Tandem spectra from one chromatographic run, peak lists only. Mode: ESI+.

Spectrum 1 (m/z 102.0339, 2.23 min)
56.9654;47% 60.9582;3% 70.0130;3%
71.9523;4% 74.0966;3% 78.9973;4%
79.0181;9% 84.9599;100% 88.0232;5%
97.0078;17%

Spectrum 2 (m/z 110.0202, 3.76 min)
67.0547;5% 69.9344;8% 72.9373;2%
77.9990;16% 79.0545;3% 81.0700;6%
86.0066;3% 87.0042;100% 90.9478;3%
96.0093;7% 105.0034;4%

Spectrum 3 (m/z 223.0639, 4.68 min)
69.0707;18% 176.9810;27% 223.0636;100%

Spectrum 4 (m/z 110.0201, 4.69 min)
67.0546;6% 69.9343;3% 72.9375;2%
77.9990;16% 79.0543;3% 81.0700;4%
86.0065;5% 87.0041;100% 88.0043;2%
96.0093;8% 105.0033;3%

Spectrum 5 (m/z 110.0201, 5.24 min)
67.0546;5% 69.9345;4% 72.9375;3%
77.9990;15% 79.0546;2% 81.0702;5%
86.0067;4% 87.0043;100% 88.0044;3%
90.9479;2% 96.0095;9% 105.0035;3%

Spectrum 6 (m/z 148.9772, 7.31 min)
54.0722;26% 56.9654;75% 67.9351;64%
101.0716;34% 105.0337;85% 107.0860;39%
112.0033;37% 121.0287;100% 121.1017;37%
124.0148;41% 130.0287;74% 140.9518;82%

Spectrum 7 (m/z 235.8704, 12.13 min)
84.9599;100% 102.9701;8% 197.8903;13%
198.8539;8% 212.9466;55% 213.9230;11%
230.9568;46%

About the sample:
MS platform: Q Exactive
Sample: method: C18 RP, positive, Q Exactive; run type: blank
Title: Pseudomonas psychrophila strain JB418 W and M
